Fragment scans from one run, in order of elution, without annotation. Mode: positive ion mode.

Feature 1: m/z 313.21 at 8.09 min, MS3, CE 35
101.1114:7 130.0631:9 229.8780:19 251.2317:10 254.2708:14 264.6329:32 267.4475:8 270.6407:27 284.2122:10 289.2589:11 289.9226:12 291.4893:55 294.3508:7 297.3997:32 300.2878:19 303.1014:7 304.4453:78 305.3032:100

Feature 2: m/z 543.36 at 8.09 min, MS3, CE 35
423.4741:6 434.5532:8 435.4359:28 437.0952:12 461.1486:47 465.0531:20 471.3366:97 477.1815:17 483.1498:5 489.3289:37 501.1311:13 509.9611:14 513.4800:8 515.2817:39 519.1765:17 525.2781:87 530.9429:100 531.5666:91

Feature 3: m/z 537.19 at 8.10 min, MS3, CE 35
404.4142:4 417.7156:4 429.2103:6 435.0991:8 461.1320:21 465.2043:20 471.2760:97 477.2877:10 483.3492:23 489.2296:12 491.1291:6 497.1137:5 509.1502:30 513.2834:7 515.3079:21 519.1450:75 519.7921:8 525.2421:100

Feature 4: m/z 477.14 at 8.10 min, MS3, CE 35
254.7901:5 312.1962:9 371.2410:3 382.6110:4 407.0390:51 407.6871:4 411.4980:5 417.0849:100 417.9006:4 435.6252:12 451.9418:4 453.2441:5 455.4690:3 459.1529:8 459.7608:5 461.1759:6 465.0746:42 466.1754:6

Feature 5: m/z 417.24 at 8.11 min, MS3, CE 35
147.1927:27 157.0716:14 245.7131:16 249.0378:39 311.9539:12 356.8476:62 357.5938:15 363.0106:20 365.8073:100 383.5814:24 405.0702:80 406.8939:68 411.2360:88 411.8416:62

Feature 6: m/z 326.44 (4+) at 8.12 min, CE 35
286.1310:12 305.6069:18 308.6769:3 313.1387:33 317.5853:100 358.2139:4 362.6749:6 367.2842:3 381.2076:3

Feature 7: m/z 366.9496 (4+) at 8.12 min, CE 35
322.2436:2 346.2799:5 349.1333:2 353.7201:18 358.2029:34 381.0252:3 417.2171:3 423.2277:6 429.2214:34 435.2208:100

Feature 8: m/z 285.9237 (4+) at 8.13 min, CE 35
146.9692:9 231.1963:10 234.6270:31 247.9476:10 251.3686:53 253.9916:54 270.3141:18 274.8010:9 277.4593:100 296.7228:10 311.7809:79 326.4103:54 332.5284:27 338.4129:60 375.6017:13 380.4169:17 382.4222:15 429.3687:13

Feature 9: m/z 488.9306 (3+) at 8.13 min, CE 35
380.4110:10 381.2676:24 407.2127:29 417.2063:50 423.1648:9 435.0951:25 461.1954:11 465.2844:9 471.2222:44 475.3017:15 477.1715:100 479.6681:11 579.3980:8 585.1738:10 591.2584:16 597.3535:19 643.2667:12 652.2847:18

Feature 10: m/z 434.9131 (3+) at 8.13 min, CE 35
311.6457:5 312.2828:4 332.3026:6 380.5345:8 381.3087:14 385.0326:5 388.9515:4 393.0640:6 398.9737:5 407.1353:25 411.1602:13 417.1453:74 423.1448:100 423.8361:5 561.0466:5 570.1191:7 571.1435:5 622.6779:4

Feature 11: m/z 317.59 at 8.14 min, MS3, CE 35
147.0418:4 247.9186:2 264.7971:5 270.6163:3 276.6293:4 291.4599:2 300.3130:9 301.3203:3 302.6486:2 304.3301:7 305.5105:100 308.7570:54 311.7592:13

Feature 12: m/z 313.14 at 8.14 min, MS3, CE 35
129.9079:17 147.0846:16 238.7043:14 245.8170:10 270.6480:77 280.6148:11 289.9749:30 291.3638:23 292.6943:20 294.2482:10 297.7488:13 300.1234:24 301.3320:44 302.0894:19 303.2538:18 304.5102:100 305.3192:69 305.9547:11

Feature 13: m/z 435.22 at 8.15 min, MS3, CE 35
311.7581:15 312.3950:5 323.4627:4 332.3816:8 371.6175:3 380.5579:28 381.4506:12 385.0959:3 389.1311:7 393.1656:6 395.2467:5 407.1458:17 411.3039:5 417.2196:56 423.2679:100 428.9829:3

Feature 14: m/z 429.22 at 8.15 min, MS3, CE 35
251.3577:3 311.7258:12 312.4242:2 314.6101:4 332.3710:3 362.1444:3 371.5717:5 380.2954:7 381.1369:8 398.9872:4 401.8244:3 407.0902:28 411.1266:3 417.2785:100

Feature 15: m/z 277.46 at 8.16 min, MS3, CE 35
231.1475:3 234.5634:7 242.5517:4 251.1733:12 260.1609:6 270.4302:100

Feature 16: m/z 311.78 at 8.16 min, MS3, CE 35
97.0617:3 130.0950:23 147.0583:38 183.2119:16 210.9312:28 231.2103:12 232.4724:4 247.2084:7 248.3247:3 249.1767:6 284.2686:44 294.0953:34 294.7858:38 303.1535:100 303.9022:7

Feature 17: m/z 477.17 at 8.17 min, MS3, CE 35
332.4635:3 395.3967:5 400.6947:2 401.5079:5 407.0960:60 411.5393:8 417.0697:100 423.7393:3 434.5872:4 445.3270:2 448.7622:3 449.6170:2 451.1667:7 453.3372:6 455.4856:5 457.4815:4 458.5092:4 465.1616:34

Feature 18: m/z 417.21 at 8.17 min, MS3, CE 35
146.9899:8 251.4745:7 284.2238:6 300.8708:10 305.1980:7 311.7712:17 356.8258:39 359.1030:9 362.4593:28 365.7791:55 366.5568:9 375.0164:8 382.3252:7 388.7133:10 400.9588:7 405.4709:100 407.3552:17 411.0484:75

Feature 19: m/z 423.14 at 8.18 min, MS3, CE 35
311.9945:20 313.0377:6 314.4552:8 323.3743:8 365.6377:6 374.5480:10 380.3474:4 393.7059:9 397.3123:5 401.3415:15 402.2231:6 403.0533:24 405.0918:8 406.5944:7 407.2249:96 411.1867:100 413.8535:6 417.1076:33

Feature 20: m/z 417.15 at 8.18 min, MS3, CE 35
305.2297:13 311.6619:23 314.2099:20 356.7760:31 357.5580:9 363.2552:16 365.5348:26 366.2595:16 374.7661:10 382.2953:14 392.8297:21 395.4347:12 401.5759:22 402.2314:18 405.3895:100 406.1644:26 408.3881:9 411.2312:54

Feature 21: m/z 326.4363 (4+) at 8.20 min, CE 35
286.0338:14 289.1026:3 298.0102:3 305.6732:17 308.6445:2 313.0882:30 317.5605:100 362.6642:5 367.1109:5 380.6914:7

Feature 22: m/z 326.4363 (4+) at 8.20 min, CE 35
286.1854:7 289.1406:3 298.2490:2 305.5680:17 308.7234:2 313.1315:26 317.6194:100 367.2510:3 381.2240:2

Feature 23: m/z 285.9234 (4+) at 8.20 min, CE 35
229.7464:13 234.5528:23 248.1517:12 251.2508:57 254.1011:55 260.1886:10 270.2687:33 274.8778:41 277.4154:100 303.4240:13 311.8316:76 326.4317:70 332.5534:34 338.4383:74 380.4511:23 382.3872:17 429.4123:10 458.3357:12

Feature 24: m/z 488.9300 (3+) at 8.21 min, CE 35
380.8175:34 381.4825:8 407.1298:32 417.2098:60 423.1452:14 435.1774:23 461.2133:16 465.1604:15 471.1681:63 475.4956:7 477.2499:100 479.7088:10 585.4288:14 591.3874:15 597.1631:11 643.2014:6 651.4584:9 652.2885:17

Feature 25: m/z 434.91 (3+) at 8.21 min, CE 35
284.2867:5 311.8885:31 380.4597:6 381.1806:24 385.1349:5 389.2449:12 392.9145:9 398.8685:10 407.2308:44 411.3764:12 417.1666:100 423.1274:92 423.7870:9 544.3637:4 560.9661:10 570.0887:8 588.1373:4 622.5789:5

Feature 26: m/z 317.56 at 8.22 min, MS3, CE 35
129.9964:2 147.1007:2 248.0952:2 253.8500:3 264.6405:2 276.6475:4 284.3580:3 285.9545:2 289.9983:4 295.8895:4 297.2953:6 299.9478:6 301.5468:2 303.3868:5 304.3618:10 305.5667:100 308.6768:44 311.7756:8

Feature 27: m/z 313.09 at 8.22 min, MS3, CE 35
146.8590:9 209.8669:10 211.0546:11 229.8354:11 244.1949:20 251.3003:12 254.1785:20 264.7924:16 270.6257:9 280.3297:16 284.0390:21 293.2444:13 297.2331:46 300.4236:11 301.8927:9 303.3295:39 304.3051:100 305.4205:64

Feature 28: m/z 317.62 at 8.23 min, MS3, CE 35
270.5701:5 276.6761:3 279.9290:2 284.2366:2 299.9200:3 300.7873:4 302.7698:5 304.5183:9 305.6452:100 308.8055:54 311.7267:10

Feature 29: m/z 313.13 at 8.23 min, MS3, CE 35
146.8593:7 210.9430:5 229.8177:5 231.2612:4 242.7961:11 251.3925:6 254.2037:6 264.6738:22 282.8563:5 284.1674:18 290.5861:22 291.4050:5 297.6318:11 298.5935:4 300.9684:4 303.1921:13 304.4578:100 305.4659:65

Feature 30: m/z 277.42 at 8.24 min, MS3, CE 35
196.1391:2 234.7423:6 247.8107:2 251.2649:11 260.3145:10 265.1708:7 266.4205:8 270.3600:100

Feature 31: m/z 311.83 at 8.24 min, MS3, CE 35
130.0207:13 146.8691:7 182.7398:6 211.0463:6 238.8878:28 252.9214:20 255.8029:11 280.4873:18 284.2218:73 289.2459:22 294.0410:30 303.3456:100 308.0268:2

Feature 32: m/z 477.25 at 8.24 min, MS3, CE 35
303.4895:4 312.3240:3 366.0065:3 407.0858:31 407.7793:3 411.1238:6 411.7730:3 417.1110:100 430.1233:4 440.9477:5 451.0191:2 453.4925:3 454.9760:5 459.2939:4 465.1631:32

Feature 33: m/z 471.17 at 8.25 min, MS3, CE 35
314.2625:12 386.0766:43 395.3565:28 398.2345:16 411.1433:6 417.2775:45 429.0676:33 441.5746:11 447.0407:16 448.9467:15 453.0775:36 459.3839:100 461.5186:11

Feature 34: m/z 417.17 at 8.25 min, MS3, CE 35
147.2065:4 186.5071:4 231.2714:7 232.2250:4 249.2691:5 251.3506:11 254.3930:14 284.0109:6 305.2990:6 312.0508:36 346.2335:4 365.7680:75 374.2929:21 380.7529:20 389.9132:12 396.2845:9 397.8265:4 411.1018:100

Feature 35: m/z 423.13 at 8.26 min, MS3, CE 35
196.1091:8 272.3603:11 290.1694:7 311.9622:42 312.8876:12 323.3863:11 362.8700:10 366.0633:6 371.4285:17 374.4590:5 375.6925:9 380.6971:17 397.3954:7 402.0932:5 402.9763:21 407.1632:75 411.1952:100 417.2044:14

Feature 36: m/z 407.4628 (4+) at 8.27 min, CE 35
349.5496:4 353.7197:11 357.9153:3 362.8222:11 367.2703:4 385.2891:5 386.5559:6 389.7009:17 394.1976:21 398.6526:65 435.3712:3 439.3657:3 461.1609:15 465.1686:4 471.1790:33 477.1284:46 483.1342:95 489.2198:100

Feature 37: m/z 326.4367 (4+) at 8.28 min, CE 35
286.1869:13 289.0779:3 305.6337:17 308.5934:2 313.1496:28 317.6252:100 367.4621:3 381.1714:3

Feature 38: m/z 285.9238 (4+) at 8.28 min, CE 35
229.7783:9 231.1117:10 234.5412:22 251.2727:45 254.0540:44 260.2493:12 270.3803:17 274.8644:16 277.3741:100 303.3594:8 311.8568:62 326.3670:72 332.3899:31 338.4003:43 380.5538:20 382.2446:8 412.3752:8 429.5938:11

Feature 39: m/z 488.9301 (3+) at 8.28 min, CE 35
381.1126:39 407.3065:23 417.2397:47 423.0945:9 428.9784:8 434.9607:19 436.0882:5 459.1889:6 461.1560:10 465.3665:16 471.2077:16 471.8253:14 477.2621:100 479.5658:13 480.2172:7 579.2015:9 597.4338:9 652.1276:21

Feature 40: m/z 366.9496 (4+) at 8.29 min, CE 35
322.1183:2 326.5721:2 346.2614:4 349.3359:4 353.6827:19 358.1830:32 381.1732:2 417.1638:3 423.2494:5 429.1856:33 435.2173:100

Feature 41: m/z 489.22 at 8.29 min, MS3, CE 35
311.8366:3 341.3036:2 345.0510:2 393.1583:3 407.4112:3 429.2667:5 435.2074:23 439.1527:17 443.3695:20 453.0090:3 455.1745:3 457.0911:4 461.2589:26 464.9149:25 471.1577:87 477.1962:100

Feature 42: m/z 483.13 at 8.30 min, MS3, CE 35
374.7679:8 429.5285:3 435.1464:14 439.0398:8 441.1766:6 447.3978:4 448.3870:2 453.0239:5 461.2862:36 465.1483:58 471.2994:100

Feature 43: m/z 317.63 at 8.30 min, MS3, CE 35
147.0407:3 270.7123:3 297.6302:3 300.0913:6 303.1048:5 304.2027:7 305.6160:100 308.7015:41 311.8195:14

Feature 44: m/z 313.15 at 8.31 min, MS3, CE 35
129.9336:15 146.9889:20 234.7565:18 238.7364:18 271.3786:15 276.3969:13 280.9040:18 283.5064:21 290.1660:13 291.2640:30 294.3145:13 297.4070:60 298.3055:13 300.1862:39 302.0812:23 303.4053:30 304.4317:65 305.4467:100

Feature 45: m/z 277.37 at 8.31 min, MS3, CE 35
183.2245:2 215.2302:4 229.7859:3 231.2830:6 234.6559:4 242.9876:2 251.1787:26 252.2484:5 254.2379:6 260.2172:3 266.4026:11 270.3911:100 271.3233:4

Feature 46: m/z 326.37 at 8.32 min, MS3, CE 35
156.8972:3 229.8861:100 231.1713:22 248.7529:8 251.3422:57 254.0816:4 255.3414:5 260.2719:7 298.3834:25 299.2510:13 306.5974:21 321.1202:15

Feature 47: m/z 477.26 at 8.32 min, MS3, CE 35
305.0495:4 306.1063:4 365.8762:7 374.6414:8 380.4123:5 386.4688:3 395.8994:10 407.1215:48 407.8462:14 410.9944:11 412.2135:3 417.2724:100 429.8098:8 438.6342:11 458.5344:7 461.1203:14 464.9281:17 466.0643:16

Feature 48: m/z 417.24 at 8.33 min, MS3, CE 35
259.8618:16 284.2140:9 302.3608:8 311.8605:14 314.1989:35 351.2925:7 356.1075:18 356.7612:31 365.7483:31 366.3560:16 368.5797:9 375.0701:10 397.7282:25 405.5587:35 406.3853:17 407.5077:8 410.9553:100 411.7424:16

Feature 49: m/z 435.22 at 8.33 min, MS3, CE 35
284.1850:3 311.7708:21 314.5675:2 323.4510:4 332.3805:6 341.1917:5 380.4216:13 381.2171:25 389.0689:2 392.9156:4 395.1512:7 398.2741:2 407.2235:15 411.2198:6 417.1245:51 417.9153:3 423.2090:100 429.0507:2

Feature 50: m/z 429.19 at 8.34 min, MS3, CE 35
312.0584:25 314.2204:13 323.2384:5 323.8708:4 360.7482:3 372.0037:7 380.6260:22 381.4454:19 392.9231:4 399.3788:5 407.1107:37 407.7432:9 410.9798:3 411.6955:4 414.9027:7 417.1676:100 417.8517:17 423.0104:4

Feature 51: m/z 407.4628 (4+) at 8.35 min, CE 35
346.0544:3 353.6101:12 362.6076:7 365.6174:5 367.1605:2 382.0619:6 386.7473:5 389.6289:16 394.1171:33 398.6923:50 435.0869:3 439.1751:4 461.1612:12 465.1070:5 471.2078:37 477.1591:45 483.2351:84 489.1405:100

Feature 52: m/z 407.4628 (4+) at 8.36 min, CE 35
329.5799:4 353.7568:9 358.3329:3 362.5308:10 367.1175:6 382.1803:5 386.6212:8 389.4491:8 394.2617:36 398.7180:52 435.2278:4 461.2800:7 471.2237:22 477.2939:52 483.1752:84 483.9063:3 489.1839:100 489.8537:5

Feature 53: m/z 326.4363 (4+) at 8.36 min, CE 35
286.1215:13 298.0974:3 305.6082:19 308.5990:4 313.1750:31 317.6220:100 381.0724:4

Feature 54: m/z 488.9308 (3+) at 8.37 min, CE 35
380.8435:11 381.4779:9 407.0723:31 413.3143:6 417.1597:29 417.8335:5 423.3884:6 435.1411:17 461.1683:6 465.2183:5 471.3031:45 477.1490:100 477.8985:9 479.5997:5 591.5626:6 597.2177:6 643.2482:7 651.6453:7

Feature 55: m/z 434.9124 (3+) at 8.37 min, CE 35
311.7581:24 380.7415:20 381.3812:7 389.0666:25 393.3604:10 399.1028:11 402.7068:8 404.7686:9 407.2231:25 411.1335:11 417.1091:91 423.0862:100 423.8112:6 425.7956:14 507.9135:6 552.0942:7 570.1507:30 622.5183:9

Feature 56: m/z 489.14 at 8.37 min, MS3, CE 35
380.6811:7 429.0666:2 434.9476:14 436.8077:3 439.1384:3 451.3890:4 457.1310:6 459.1111:2 461.2109:22 465.0677:10 466.9207:4 471.1242:100 477.1083:66

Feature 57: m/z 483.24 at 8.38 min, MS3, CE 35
392.4317:2 423.2471:2 429.8145:5 435.1306:16 437.1945:8 443.0504:4 446.9979:4 455.1505:4 458.9891:7 461.2937:30 465.2980:34 471.0979:100

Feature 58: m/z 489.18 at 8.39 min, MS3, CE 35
311.7742:3 423.0205:9 429.3061:5 435.0941:34 439.0580:9 443.1075:17 447.4405:3 448.8729:8 452.9710:4 455.1759:5 457.5206:10 461.2580:40 471.3858:100 477.1178:100 477.7760:8

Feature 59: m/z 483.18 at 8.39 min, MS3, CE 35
147.1103:2 351.8353:3 423.0061:2 429.0655:4 429.8692:3 435.1145:13 439.4504:7 443.1500:2 449.2070:4 455.1186:3 457.0936:2 459.3244:8 461.3528:19 465.2686:25 471.2641:100

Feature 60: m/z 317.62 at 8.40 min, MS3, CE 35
229.7328:3 251.4058:3 270.7028:6 281.0929:2 283.5110:2 295.8893:4 299.5634:2 300.2554:3 301.5307:3 304.2948:5 305.6029:100 308.7617:36 311.8533:8

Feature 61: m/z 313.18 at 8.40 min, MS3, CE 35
129.9086:9 147.0914:9 183.0553:8 210.1831:6 211.1395:7 230.3484:15 270.5946:17 283.3242:6 284.2626:7 293.7173:29 297.2957:16 299.7060:18 300.3626:11 301.3398:27 302.1704:10 304.2151:91 305.2713:100 306.0246:27

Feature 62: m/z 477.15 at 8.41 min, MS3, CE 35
305.4604:4 312.5008:3 404.3528:3 405.4455:8 407.1183:30 407.7980:5 410.8933:6 417.2650:100 421.3427:2 422.9614:10 425.7603:4 441.3146:3 449.0864:3 452.9715:13 453.7912:7 457.3593:3 459.3928:10 465.0655:36

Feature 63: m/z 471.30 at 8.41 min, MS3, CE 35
356.7399:6 421.1309:15 443.0921:64 453.8018:26 459.2483:100 460.9706:11

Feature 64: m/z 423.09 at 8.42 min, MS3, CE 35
152.8038:5 293.0763:4 301.2708:14 311.7955:30 314.4180:26 323.2986:12 357.4872:6 380.4389:33 384.3197:10 396.1275:8 402.2928:7 405.1683:35 406.9635:81 408.1567:8 411.2511:100 412.2382:9 414.9812:4 416.9407:21

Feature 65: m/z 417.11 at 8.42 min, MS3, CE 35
130.0806:24 231.2526:7 284.0248:12 311.8070:30 323.3576:19 330.2857:13 352.3992:8 356.7477:76 365.7422:62 366.3960:47 380.4232:14 396.1311:9 398.1672:14 405.1831:100 405.9113:47 407.7738:16 411.1284:61 411.9241:52

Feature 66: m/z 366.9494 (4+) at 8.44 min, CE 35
313.0525:3 346.1431:4 349.2703:4 353.6162:26 358.0482:35 381.1195:3 423.1248:4 429.1134:30 435.1222:100

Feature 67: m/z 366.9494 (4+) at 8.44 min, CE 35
346.1346:4 349.2573:4 353.6750:17 358.0810:30 381.0787:2 417.2824:3 423.1739:6 429.2611:29 435.1872:100

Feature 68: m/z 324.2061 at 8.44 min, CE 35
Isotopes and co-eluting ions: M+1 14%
212.1701:4 268.1327:100

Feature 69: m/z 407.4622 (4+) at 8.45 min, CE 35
346.2602:4 348.9521:7 353.5556:8 367.0973:18 382.0598:6 386.6715:12 389.5549:17 394.1826:43 395.3665:5 398.6857:67 429.1748:7 439.1508:8 461.2570:4 465.1754:7 471.1177:39 477.2139:60 483.2135:97 489.1721:100

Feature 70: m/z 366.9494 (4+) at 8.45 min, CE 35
322.1340:2 346.1541:5 349.0826:4 353.7997:18 358.1577:32 417.1045:2 423.2904:4 429.2392:30 435.2402:100

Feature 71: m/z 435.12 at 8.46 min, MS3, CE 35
284.3889:5 311.8035:27 314.8681:4 320.7441:3 323.4878:6 332.4742:14 341.4012:7 361.2419:6 371.3773:8 380.7549:43 381.4184:16 389.1578:6 395.4068:12 407.0877:22 411.7329:7 417.0741:57 419.8735:6 423.1945:100

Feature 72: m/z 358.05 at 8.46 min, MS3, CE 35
162.4585:4 235.3130:4 305.9584:12 312.2345:23 313.3823:52 330.8487:18 335.6159:13 336.2740:13 337.2647:34 340.0902:48 341.6277:54 344.7362:46 346.0963:45 349.0869:100

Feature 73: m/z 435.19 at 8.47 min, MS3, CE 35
311.7652:22 312.4902:8 314.5596:5 323.1467:11 332.5940:11 380.2582:33 380.9092:21 381.7659:14 389.2806:6 395.0939:8 397.0061:13 403.8089:8 405.0179:5 407.1170:37 411.3405:5 417.0773:100 422.9699:54 423.5792:38

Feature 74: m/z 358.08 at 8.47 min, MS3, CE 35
147.0935:2 313.3420:13 328.1164:3 332.5672:5 335.6477:8 337.1106:7 340.5682:15 341.8780:32 344.6668:53 349.1875:100 350.9160:3

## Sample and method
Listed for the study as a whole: food metagenome, blank sample
MS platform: LTQ-FT (Thermo Fisher Scientific)
This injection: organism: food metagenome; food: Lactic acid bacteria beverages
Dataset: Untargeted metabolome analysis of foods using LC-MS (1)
